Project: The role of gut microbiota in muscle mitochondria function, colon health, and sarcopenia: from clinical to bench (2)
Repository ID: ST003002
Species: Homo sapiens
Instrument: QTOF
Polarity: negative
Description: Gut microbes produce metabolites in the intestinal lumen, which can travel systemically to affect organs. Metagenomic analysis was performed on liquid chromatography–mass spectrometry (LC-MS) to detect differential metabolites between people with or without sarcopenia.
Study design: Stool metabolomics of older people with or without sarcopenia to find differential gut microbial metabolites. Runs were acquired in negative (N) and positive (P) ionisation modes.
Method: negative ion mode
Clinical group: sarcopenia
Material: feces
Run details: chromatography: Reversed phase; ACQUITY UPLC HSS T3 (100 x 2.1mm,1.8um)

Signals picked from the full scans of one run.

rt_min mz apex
0.16 197.963 2.4e2
0.28 103.977 2.9e2
0.35 628.871 3.8e2
0.43 197.962 3.8e2
0.48 103.977 2.7e2
0.54 628.871 3.6e2
0.57 155.977 2.8e2
0.68 291.989 1.1e3
0.69 286.003 1.1e3
0.69 303.087 9.4e2
0.69 368.005 9.1e2
0.69 429.121 9.0e2
0.69 303.024 8.8e2
0.69 130.944 7.6e2
0.69 207.967 7.3e2
0.69 318.052 6.6e2
0.69 427.038 6.2e2
0.69 509.041 6.1e2
0.69 247.983 2.7e2
0.69 243.076 9.2e2
0.69 383.980 6.9e2
0.69 301.978 6.7e2
0.69 465.982 6.5e2
0.69 687.022 5.0e2
0.69 161.093 4.1e2
0.69 434.976 3.3e2
0.70 545.011 9.1e2
0.70 576.961 8.2e2
0.70 718.970 6.9e2
0.70 702.996 6.7e2
0.70 481.957 6.3e2
0.70 549.092 4.2e2
0.70 451.114 4.0e2
0.71 560.985 1.1e3
0.71 260.954 9.0e2
0.71 402.999 8.5e2
0.71 358.931 8.3e2
0.71 238.993 6.2e2
0.71 159.966 5.1e2
0.71 500.975 4.1e2
0.71 434.946 4.1e2
0.71 387.025 4.0e2
0.72 369.112 1.2e3
0.72 284.125 7.8e2
0.72 134.961 7.1e2
0.72 385.088 7.1e2
0.72 314.895 6.8e2
0.72 467.089 5.6e2
0.72 230.076 5.4e2
0.72 194.989 5.1e2
0.72 412.956 4.7e2
0.72 254.949 4.0e2
0.73 186.039 6.0e2
0.74 203.056 6.4e2
0.74 274.959 6.3e2
0.74 214.020 5.9e2
0.74 186.026 5.9e2
0.74 132.947 5.5e2
0.74 78.960 3.7e2
0.74 231.018 3.6e2
0.74 119.947 9.9e2
0.74 243.018 6.7e2
0.74 197.013 5.5e2
0.75 346.011 1.1e3
0.75 80.966 6.8e2
0.75 132.991 5.7e2
0.75 206.001 5.5e2
0.76 599.003 1.1e3
0.76 388.040 1.0e3
0.76 228.036 1.0e3
0.76 152.986 9.0e2
0.76 258.983 8.0e2
0.76 614.981 7.7e2
0.76 347.034 6.1e2
0.76 232.014 5.9e2
0.76 583.027 5.3e2
0.76 260.982 4.9e2
0.76 361.987 4.8e2
0.76 358.041 4.6e2
0.76 229.999 4.5e2
0.77 220.996 1.1e3
0.77 472.968 1.0e3
0.77 312.055 8.3e2
0.77 168.028 8.2e2
0.77 184.002 6.5e2
0.77 458.991 6.4e2
0.77 410.032 5.3e2
0.77 454.938 4.9e2
0.77 262.075 4.6e2
0.77 414.076 4.0e2
0.77 341.989 3.3e2
0.78 734.948 9.1e2
0.78 570.945 8.4e2
0.78 328.032 7.7e2
0.78 718.971 7.1e2
0.78 545.010 6.1e2
0.78 622.993 5.6e2
0.78 621.996 4.8e2
0.78 174.993 4.0e2
0.78 186.019 3.6e2
